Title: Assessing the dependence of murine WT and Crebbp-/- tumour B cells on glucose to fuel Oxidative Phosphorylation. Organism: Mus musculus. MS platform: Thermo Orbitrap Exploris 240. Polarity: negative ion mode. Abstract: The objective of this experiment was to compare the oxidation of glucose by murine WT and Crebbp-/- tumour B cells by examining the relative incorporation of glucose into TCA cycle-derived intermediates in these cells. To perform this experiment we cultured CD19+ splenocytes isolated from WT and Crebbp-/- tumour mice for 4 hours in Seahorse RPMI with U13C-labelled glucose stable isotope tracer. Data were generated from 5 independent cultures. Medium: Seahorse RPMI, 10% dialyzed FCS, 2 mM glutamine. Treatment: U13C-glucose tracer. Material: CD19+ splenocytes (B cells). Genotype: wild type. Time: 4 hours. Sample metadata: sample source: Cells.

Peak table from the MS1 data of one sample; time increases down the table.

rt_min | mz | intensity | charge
0.09 | 106.041 | 1.2e5 | -
0.17 | 226.928 | 8.5e4 | -
0.25 | 106.041 | 4.3e5 | -
0.25 | 83.025 | 1.2e5 | -
0.25 | 91.030 | 8.6e4 | -
0.25 | 92.025 | 4.6e4 | -
0.25 | 111.056 | 3.0e4 | -
0.38 | 73.030 | 4.7e5 | -
0.43 | 165.058 | 1.0e5 | -
0.53 | 165.058 | 9.9e4 | -
0.54 | 149.108 | 5.8e5 | -
0.59 | 76.988 | 4.8e4 | -
0.62 | 194.906 | 1.7e5 | -
0.64 | 116.929 | 2.1e5 | -
0.65 | 79.957 | 8.1e4 | -
0.76 | 165.058 | 1.1e5 | -
0.80 | 314.140 | 3.1e4 | -
0.81 | 200.119 | 5.6e5 | -
0.83 | 79.957 | 7.5e4 | -
0.89 | 166.050 | 5.9e4 | -
0.94 | 149.108 | 5.7e5 | -
1.00 | 106.041 | 2.4e5 | -
1.00 | 82.042 | 3.0e4 | -
1.02 | 79.957 | 7.0e4 | -
1.15 | 867.518 | 3.3e4 | -
1.16 | 771.519 | 5.3e5 | -
1.16 | 795.519 | 3.2e5 | 1
1.16 | 821.535 | 2.2e5 | -
1.16 | 845.535 | 9.9e4 | 1
1.16 | 856.510 | 7.4e4 | -
1.16 | 844.522 | 5.3e4 | -
1.18 | 769.503 | 3.2e5 | -
1.18 | 819.519 | 2.8e5 | -
1.18 | 98.507 | 1.1e5 | -
1.18 | 750.527 | 7.4e4 | -
1.18 | 865.503 | 5.8e4 | -
1.19 | 806.498 | 5.3e5 | -
1.19 | 838.563 | 5.2e5 | 1
1.19 | 106.041 | 3.6e5 | -
1.19 | 793.503 | 3.3e5 | 1
1.19 | 760.514 | 3.1e5 | 1
1.19 | 666.060 | 3.0e5 | -
1.19 | 465.304 | 2.9e5 | -
1.19 | 861.553 | 2.8e5 | 1
1.19 | 782.498 | 2.6e5 | 1
1.19 | 808.514 | 2.6e5 | 1
1.19 | 98.395 | 2.2e5 | -
1.19 | 869.554 | 1.9e5 | 1
1.19 | 784.514 | 1.9e5 | 1
1.19 | 404.761 | 1.6e5 | -
1.19 | 92.726 | 1.4e5 | -
1.19 | 753.538 | 1.3e5 | 1
1.19 | 83.025 | 1.2e5 | -
1.19 | 881.519 | 1.1e5 | -
1.19 | 90.059 | 8.6e4 | -
1.19 | 87.393 | 7.3e4 | -
1.19 | 92.838 | 6.9e4 | -
1.19 | 90.171 | 4.0e4 | -
1.19 | 95.281 | 3.1e4 | -
1.21 | 860.528 | 4.4e5 | -
1.21 | 758.498 | 2.8e5 | 1
1.21 | 833.518 | 2.1e5 | -
1.21 | 832.513 | 2.0e5 | -
1.21 | 891.570 | 1.2e5 | -
1.21 | 792.556 | 1.0e5 | -
1.22 | 587.385 | 3.4e5 | -
1.22 | 416.761 | 2.5e5 | 2
1.22 | 392.761 | 1.9e5 | 2
1.24 | 776.559 | 1.7e5 | -
1.24 | 745.503 | 1.7e5 | -
1.26 | 774.544 | 4.9e5 | -
1.26 | 788.523 | 3.7e5 | -
1.26 | 740.524 | 3.3e5 | -
1.26 | 807.501 | 3.2e5 | -
1.26 | 699.298 | 2.9e5 | -
1.26 | 667.063 | 1.7e5 | -
1.26 | 823.551 | 1.6e5 | 1
1.26 | 395.244 | 1.6e5 | -
1.26 | 822.538 | 1.5e5 | -
1.26 | 77.477 | 1.5e5 | -
1.26 | 700.529 | 1.4e5 | -
1.26 | 653.302 | 1.4e5 | -
1.26 | 85.172 | 1.2e5 | -
1.26 | 82.946 | 1.1e5 | -
1.26 | 778.577 | 8.3e4 | -
1.27 | 73.030 | 6.3e5 | -
1.27 | 250.145 | 4.9e5 | -
1.27 | 768.546 | 4.1e5 | -
1.27 | 473.283 | 3.5e5 | 1
1.27 | 587.887 | 2.8e5 | -
1.27 | 820.521 | 1.5e5 | -
1.27 | 720.498 | 1.0e5 | -
1.27 | 330.171 | 9.6e4 | -
1.27 | 197.082 | 6.9e4 | -
1.29 | 421.227 | 4.6e5 | 1
1.29 | 681.297 | 3.6e5 | 1
1.29 | 271.228 | 2.4e5 | -
1.29 | 841.543 | 1.3e5 | -
1.29 | 843.519 | 1.2e5 | -
1.29 | 639.153 | 1.1e5 | -
1.29 | 326.234 | 1.1e5 | -
1.29 | 337.206 | 1.1e5 | -
1.29 | 712.294 | 8.3e4 | -
1.29 | 315.075 | 7.4e4 | -
1.30 | 297.153 | 6.4e5 | 1
1.30 | 362.237 | 6.3e5 | 1
1.30 | 714.508 | 5.4e5 | 1
1.30 | 311.099 | 5.4e5 | -
1.30 | 772.528 | 5.1e5 | -
1.30 | 866.555 | 4.9e5 | 1
1.30 | 791.543 | 4.8e5 | -
1.30 | 293.180 | 4.3e5 | 1
1.30 | 299.259 | 3.2e5 | -
1.30 | 309.174 | 2.9e5 | -
1.30 | 775.548 | 2.9e5 | -
1.30 | 817.503 | 2.9e5 | 1
1.30 | 353.200 | 2.2e5 | -
1.30 | 741.520 | 1.7e5 | 1
1.30 | 328.156 | 1.7e5 | -
1.30 | 536.505 | 1.5e5 | -
1.30 | 429.195 | 1.4e5 | -
1.30 | 247.137 | 1.4e5 | -
1.30 | 841.503 | 1.2e5 | -
1.30 | 312.099 | 1.2e5 | -
1.30 | 641.573 | 1.1e5 | -
1.30 | 856.605 | 6.7e4 | -
1.32 | 255.219 | 4.8e5 | -
1.32 | 613.541 | 4.0e5 | 1
1.32 | 283.247 | 3.3e5 | -
1.32 | 313.079 | 3.2e5 | -
1.32 | 371.280 | 3.0e5 | -
1.32 | 286.274 | 2.5e5 | -
1.32 | 828.576 | 2.3e5 | 1
1.32 | 401.308 | 2.0e5 | -
1.32 | 770.507 | 1.9e5 | -
1.32 | 195.070 | 1.8e5 | -
1.32 | 239.129 | 1.8e5 | -
1.32 | 373.045 | 1.8e5 | -
1.32 | 698.513 | 1.5e5 | -
1.32 | 279.164 | 1.2e5 | -
1.32 | 537.508 | 1.1e5 | -
1.32 | 331.264 | 7.3e4 | -
1.33 | 742.540 | 6.3e5 | 1
1.33 | 854.592 | 5.0e5 | -
1.33 | 339.327 | 2.9e5 | -
1.33 | 279.233 | 2.8e5 | -
1.33 | 769.550 | 2.8e5 | -
1.33 | 716.524 | 2.5e5 | -
1.33 | 804.576 | 2.1e5 | -
1.33 | 816.540 | 2.0e5 | -
1.33 | 852.576 | 1.9e5 | 1
1.33 | 242.221 | 1.8e5 | -
1.33 | 824.584 | 1.6e5 | -
1.33 | 878.592 | 1.3e5 | -
1.33 | 90.951 | 9.4e4 | -
1.35 | 297.244 | 5.7e5 | -
1.35 | 299.202 | 3.5e5 | -
1.35 | 253.217 | 3.1e5 | -
1.35 | 585.510 | 2.7e5 | 1
1.35 | 115.040 | 2.5e5 | -
1.35 | 401.087 | 2.0e5 | -
1.35 | 822.576 | 1.9e5 | -
1.35 | 193.090 | 1.8e5 | -
1.35 | 894.586 | 1.7e5 | -
1.35 | 740.609 | 1.3e5 | -
1.35 | 726.544 | 1.2e5 | -
1.35 | 97.030 | 1.2e5 | -
1.35 | 342.135 | 1.2e5 | -
1.35 | 688.492 | 1.1e5 | -
1.35 | 657.428 | 1.0e5 | -
1.35 | 457.187 | 9.8e4 | -
1.35 | 300.026 | 9.4e4 | -
1.36 | 139.007 | 5.1e5 | -
1.36 | 348.284 | 4.0e5 | -
1.36 | 213.186 | 2.8e5 | -
1.36 | 315.254 | 2.5e5 | -
1.36 | 373.277 | 2.4e5 | -
1.36 | 70.816 | 2.3e5 | -
1.36 | 742.609 | 2.2e5 | -
1.36 | 303.233 | 2.2e5 | -
1.36 | 421.309 | 2.0e5 | -
1.36 | 77.285 | 1.9e5 | -
1.36 | 71.067 | 1.9e5 | -
1.36 | 356.281 | 1.6e5 | -
1.36 | 655.148 | 1.5e5 | -
1.36 | 293.176 | 1.4e5 | -
1.36 | 671.143 | 1.3e5 | -
1.36 | 199.061 | 1.3e5 | -
1.36 | 254.103 | 1.2e5 | -
1.36 | 778.559 | 1.1e5 | -
1.36 | 93.618 | 9.2e4 | -
1.38 | 871.591 | 6.1e5 | 1
1.38 | 403.306 | 5.7e5 | 1
1.38 | 401.291 | 4.7e5 | 1
1.38 | 847.591 | 4.0e5 | 1
1.38 | 330.273 | 3.5e5 | -
1.38 | 390.286 | 3.3e5 | -
1.38 | 375.275 | 2.4e5 | -
1.38 | 855.595 | 2.4e5 | -
1.38 | 712.578 | 2.3e5 | -
1.38 | 401.327 | 2.3e5 | -
1.38 | 840.540 | 2.3e5 | -
1.38 | 524.299 | 2.2e5 | -
1.38 | 385.178 | 2.0e5 | -
1.38 | 789.527 | 2.0e5 | -
1.38 | 367.358 | 1.8e5 | -
1.38 | 165.058 | 1.8e5 | -
1.38 | 362.267 | 1.7e5 | -
1.38 | 449.174 | 1.6e5 | -
1.38 | 181.054 | 1.6e5 | -
1.38 | 743.474 | 1.4e5 | -
1.38 | 241.057 | 1.3e5 | -
1.38 | 830.591 | 1.3e5 | -
1.38 | 225.025 | 1.1e5 | -
1.38 | 719.533 | 1.1e5 | -
1.38 | 383.297 | 1.1e5 | -
1.38 | 409.272 | 1.1e5 | -
1.38 | 717.525 | 9.9e4 | -
1.38 | 80.280 | 8.9e4 | -
1.39 | 685.543 | 6.4e5 | 1
1.39 | 739.512 | 6.0e5 | -
1.39 | 223.028 | 5.8e5 | -
1.39 | 666.537 | 5.4e5 | -
1.39 | 389.291 | 4.4e5 | -
1.39 | 417.322 | 4.2e5 | 1
1.39 | 171.139 | 4.2e5 | -
1.39 | 256.227 | 3.9e5 | -
1.39 | 386.182 | 3.2e5 | -
1.39 | 400.307 | 3.0e5 | -
1.39 | 255.176 | 3.0e5 | -
1.39 | 431.338 | 2.7e5 | -
1.39 | 528.273 | 2.6e5 | -
1.39 | 724.520 | 2.5e5 | -
1.39 | 372.275 | 2.3e5 | -
1.39 | 418.317 | 2.2e5 | -
1.39 | 599.320 | 2.2e5 | -
1.39 | 240.059 | 2.0e5 | -
1.39 | 283.198 | 2.0e5 | -
1.39 | 211.134 | 1.6e5 | -
1.39 | 136.991 | 1.5e5 | -
1.39 | 817.543 | 1.5e5 | -
1.39 | 751.460 | 1.1e5 | -
1.39 | 461.160 | 1.0e5 | -
1.39 | 77.397 | 8.7e4 | -
1.41 | 367.243 | 5.4e5 | 1
1.41 | 255.249 | 4.6e5 | -
1.41 | 741.606 | 4.4e5 | -
1.41 | 283.283 | 3.0e5 | -
1.41 | 373.296 | 2.9e5 | -
1.41 | 233.155 | 2.6e5 | -
1.41 | 779.491 | 2.3e5 | 1
1.41 | 384.312 | 2.0e5 | -
1.41 | 145.051 | 2.0e5 | -
1.41 | 226.929 | 1.9e5 | -
1.41 | 684.547 | 1.7e5 | -
1.41 | 301.217 | 1.7e5 | -
1.41 | 80.400 | 1.6e5 | -
1.41 | 500.278 | 1.5e5 | -
1.41 | 213.150 | 1.4e5 | -
1.41 | 381.241 | 1.2e5 | -
1.41 | 355.168 | 1.1e5 | -
1.41 | 146.025 | 1.0e5 | -
1.41 | 162.982 | 9.8e4 | -
1.41 | 169.124 | 9.3e4 | -
1.41 | 239.093 | 8.2e4 | -
1.41 | 142.051 | 7.8e4 | -
1.42 | 763.561 | 5.8e5 | 1
1.42 | 358.304 | 4.7e5 | -
1.42 | 373.259 | 3.2e5 | -
1.42 | 552.273 | 2.2e5 | -
1.42 | 269.212 | 2.2e5 | -
1.42 | 183.139 | 1.1e5 | -
1.44 | 821.575 | 6.2e5 | -
1.44 | 366.250 | 3.9e5 | -
1.44 | 823.581 | 3.7e5 | -
1.44 | 797.566 | 3.1e5 | -
1.44 | 297.280 | 2.6e5 | -
1.44 | 420.297 | 1.9e5 | -
1.44 | 871.654 | 1.6e5 | -
1.44 | 751.627 | 1.5e5 | -
1.44 | 457.226 | 1.4e5 | -
1.44 | 349.276 | 1.3e5 | -
1.44 | 240.063 | 9.2e4 | -
1.45 | 464.315 | 3.4e5 | -
1.45 | 482.254 | 2.7e5 | 2
1.45 | 286.274 | 2.1e5 | -
1.45 | 325.156 | 1.2e5 | -
1.45 | 524.278 | 1.2e5 | -
1.45 | 127.076 | 1.1e5 | -
1.45 | 771.504 | 1.0e5 | -
1.45 | 462.299 | 9.6e4 | -
1.45 | 856.600 | 8.6e4 | -
1.47 | 436.283 | 4.2e5 | -
1.47 | 571.345 | 2.5e5 | -
1.47 | 166.040 | 2.4e5 | -
1.47 | 255.207 | 1.8e5 | -
1.47 | 258.241 | 1.8e5 | -
1.47 | 463.283 | 1.5e5 | -
1.47 | 149.010 | 1.5e5 | -
1.47 | 208.098 | 1.4e5 | -
1.47 | 307.166 | 1.4e5 | -
1.47 | 226.987 | 9.7e4 | -
1.47 | 74.171 | 9.0e4 | -
1.47 | 179.035 | 7.3e4 | -
1.48 | 452.278 | 5.3e5 | 1
1.48 | 185.118 | 4.2e5 | -
1.48 | 540.331 | 1.4e5 | -
1.48 | 189.140 | 8.5e4 | -
1.48 | 179.989 | 8.2e4 | -
1.48 | 102.038 | 7.8e4 | -
1.48 | 478.294 | 6.9e4 | -
1.50 | 806.592 | 4.1e5 | 1
1.50 | 143.108 | 2.6e5 | -
1.50 | 242.176 | 1.8e5 | -
1.50 | 270.995 | 1.5e5 | -
1.50 | 286.275 | 1.1e5 | -
1.50 | 798.568 | 1.0e5 | -
1.50 | 220.179 | 9.8e4 | -
1.50 | 223.109 | 7.3e4 | -
1.50 | 195.997 | 7.2e4 | -
1.50 | 167.108 | 6.1e4 | -
1.52 | 283.279 | 3.3e5 | -
1.52 | 460.328 | 2.8e5 | -
1.52 | 542.346 | 2.3e5 | -
1.52 | 873.670 | 1.8e5 | -
1.52 | 494.325 | 1.8e5 | -
1.52 | 164.065 | 1.2e5 | -
1.52 | 109.041 | 1.2e5 | -
1.52 | 141.092 | 9.8e4 | -
1.52 | 852.634 | 9.3e4 | -
1.52 | 277.145 | 7.6e4 | -
1.52 | 522.356 | 7.5e4 | -
1.52 | 247.137 | 7.1e4 | -
1.52 | 339.254 | 6.4e4 | -
1.53 | 582.341 | 6.4e5 | 1
1.53 | 140.025 | 3.5e5 | -
1.53 | 435.251 | 2.0e5 | -
1.53 | 542.310 | 1.7e5 | -
1.53 | 129.092 | 1.5e5 | -
1.53 | 568.362 | 1.1e5 | -
1.53 | 257.176 | 1.0e5 | -
1.53 | 194.119 | 1.0e5 | -
1.53 | 689.418 | 9.1e4 | -
1.53 | 777.563 | 7.4e4 | -
1.53 | 765.571 | 6.5e4 | -
1.55 | 105.038 | 2.9e5 | -
1.55 | 269.103 | 1.6e5 | -
1.55 | 382.206 | 1.4e5 | -
1.55 | 239.093 | 1.2e5 | -
1.55 | 661.387 | 1.1e5 | -
1.55 | 181.087 | 1.0e5 | -
1.55 | 210.012 | 1.0e5 | -
1.55 | 115.030 | 9.3e4 | -
1.55 | 255.135 | 7.6e4 | -
1.55 | 471.314 | 7.6e4 | -
1.55 | 217.066 | 5.1e4 | -
1.56 | 157.087 | 1.8e5 | -
1.56 | 341.281 | 1.4e5 | -
1.56 | 183.102 | 1.1e5 | -
1.56 | 227.129 | 1.1e5 | -
1.56 | 240.088 | 8.5e4 | -
1.56 | 198.077 | 7.1e4 | -
1.56 | 240.144 | 6.9e4 | -
1.56 | 241.108 | 6.3e4 | -
1.56 | 210.114 | 5.9e4 | -
1.56 | 196.098 | 5.8e4 | -
1.58 | 226.108 | 3.7e5 | -
1.58 | 171.066 | 3.4e5 | -
1.58 | 115.076 | 3.2e5 | -
1.58 | 296.114 | 2.9e5 | -
1.58 | 101.061 | 2.9e5 | -
1.58 | 357.061 | 2.8e5 | -
1.58 | 209.046 | 2.8e5 | -
1.58 | 199.098 | 2.7e5 | -
1.58 | 157.051 | 2.7e5 | -
1.58 | 503.207 | 2.5e5 | -
1.58 | 213.077 | 2.0e5 | -
1.58 | 217.108 | 1.9e5 | -
1.58 | 241.144 | 1.9e5 | -
1.58 | 316.140 | 1.9e5 | -
1.58 | 129.056 | 1.8e5 | -
1.58 | 199.061 | 1.7e5 | -
1.58 | 327.109 | 1.7e5 | -
1.58 | 170.082 | 1.6e5 | -
1.58 | 187.097 | 1.6e5 | -
1.58 | 286.990 | 1.6e5 | -
1.58 | 143.071 | 1.4e5 | -
1.58 | 224.093 | 1.4e5 | -
1.58 | 312.145 | 1.4e5 | -
1.58 | 197.082 | 1.4e5 | -
1.58 | 225.077 | 1.3e5 | -
1.58 | 169.087 | 1.3e5 | -
1.58 | 241.072 | 1.1e5 | -
1.58 | 297.134 | 1.1e5 | -
1.58 | 216.088 | 1.0e5 | -
1.58 | 213.113 | 9.7e4 | -
1.58 | 155.071 | 9.3e4 | -
1.58 | 436.164 | 8.9e4 | -
1.58 | 285.134 | 7.5e4 | -
1.58 | 324.145 | 7.0e4 | -
